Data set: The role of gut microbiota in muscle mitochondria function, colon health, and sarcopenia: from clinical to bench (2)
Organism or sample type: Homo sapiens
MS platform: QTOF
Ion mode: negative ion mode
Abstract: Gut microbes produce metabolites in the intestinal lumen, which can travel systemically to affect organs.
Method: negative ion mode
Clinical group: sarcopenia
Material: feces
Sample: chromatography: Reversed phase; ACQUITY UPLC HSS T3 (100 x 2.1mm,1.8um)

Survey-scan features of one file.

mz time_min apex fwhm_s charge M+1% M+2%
250.092 0.83 4.5e2 2 - - -
377.085 0.83 4.4e2 3 - - -
126.057 0.83 4.4e2 3 - - -
421.145 0.83 3.5e2 2 - - -
311.097 0.83 3.4e2 2 - - -
243.099 0.83 3.0e2 2 - - -
1036.992 0.83 2.5e2 6 - - -
163.061 0.84 1.8e3 3 - - -
115.004 0.84 1.8e3 3 - - -
230.066 0.84 1.5e3 3 - - -
177.040 0.84 1.4e3 3 - - -
193.035 0.84 1.4e3 3 - - -
339.095 0.84 1.1e3 3 - - -
93.046 0.84 1.0e3 2 - - -
245.114 0.84 1.0e3 3 - - -
175.026 0.84 1.0e3 3 - - -
216.088 0.84 9.9e2 3 - - -
233.067 0.84 9.7e2 3 - - -
383.119 0.84 9.7e2 4 - - -
176.056 0.84 9.5e2 2 - - -
137.035 0.84 8.8e2 2 - - -
103.040 0.84 8.7e2 3 - - -
216.052 0.84 7.8e2 2 - - -
190.072 0.84 7.8e2 2 - - -
301.069 0.84 7.6e2 2 - - -
236.077 0.84 7.3e2 3 - - -
189.039 0.84 6.9e2 3 - - -
292.102 0.84 6.9e2 3 - - -
143.035 0.84 6.8e2 5 - - -
117.020 0.84 6.8e2 3 - - -
263.076 0.84 6.5e2 3 - - -
99.009 0.84 6.5e2 3 - - -
277.054 0.84 6.5e2 3 - - -
217.034 0.84 6.4e2 2 - - -
308.097 0.84 6.4e2 2 - - -
244.085 0.84 6.3e2 4 - - -
115.040 0.84 6.3e2 3 - - -
219.052 0.84 6.3e2 2 - - -
485.151 0.84 6.1e2 3 - - -
186.077 0.84 6.1e2 4 - - -
261.061 0.84 6.0e2 3 - - -
319.065 0.84 5.9e2 2 - - -
211.072 0.84 5.9e2 2 - - -
257.034 0.84 5.9e2 3 - - -
321.081 0.84 5.9e2 3 - - -
207.051 0.84 5.6e2 2 - - -
262.092 0.84 5.5e2 3 - - -
249.060 0.84 5.4e2 2 - - -
440.175 0.84 5.3e2 2 - - -
232.083 0.84 5.2e2 2 - - -
94.030 0.84 5.0e2 3 - - -
265.092 0.84 4.8e2 2 - - -
256.091 0.84 4.8e2 5 - - -
215.033 0.84 4.4e2 3 - - -
138.057 0.84 4.0e2 4 - - -
350.110 0.84 3.9e2 2 - - -
322.113 0.84 3.9e2 3 - - -
392.118 0.84 3.5e2 2 - - -
391.134 0.84 3.4e2 2 - - -
144.032 0.84 3.4e2 3 - - -
302.086 0.84 3.2e2 2 - - -
393.894 0.84 3.0e2 4 - - -
243.017 0.85 1.7e3 3 - - -
218.067 0.85 1.5e3 3 - - -
211.028 0.85 1.5e3 4 - - -
259.093 0.85 1.4e3 2 - - -
110.985 0.85 1.4e3 4 - - -
129.020 0.85 1.3e3 3 - - -
213.007 0.85 1.3e3 3 - - -
197.013 0.85 1.3e3 3 - - -
181.017 0.85 1.2e3 3 - - -
209.012 0.85 1.1e3 3 - - -
328.016 0.85 1.1e3 3 - - -
267.018 0.85 1.1e3 2 - - -
175.069 0.85 1.0e3 3 - - -
215.057 0.85 1.0e3 3 - - -
185.022 0.85 1.0e3 3 - - -
125.025 0.85 1.0e3 3 - - -
272.078 0.85 9.6e2 3 - - -
159.030 0.85 8.9e2 3 - - -
410.130 0.85 8.7e2 2 - - -
435.126 0.85 8.5e2 2 - - -
305.087 0.85 8.5e2 3 - - -
293.088 0.85 8.2e2 3 - - -
255.018 0.85 8.1e2 2 - - -
299.044 0.85 7.2e2 3 - - -
301.104 0.85 7.2e2 2 - - -
245.070 0.85 7.2e2 4 - - -
141.018 0.85 7.1e2 13 - - -
155.002 0.85 6.8e2 2 - - -
369.049 0.85 6.6e2 2 - - -
341.064 0.85 6.3e2 3 - - -
167.002 0.85 5.9e2 2 - - -
267.072 0.85 5.8e2 11 - - -
231.050 0.85 5.6e2 2 - - -
182.996 0.85 5.4e2 4 - - -
437.130 0.85 5.2e2 2 - - -
229.081 0.85 4.9e2 3 - - -
225.006 0.85 4.7e2 2 - - -
287.078 0.85 4.4e2 3 - - -
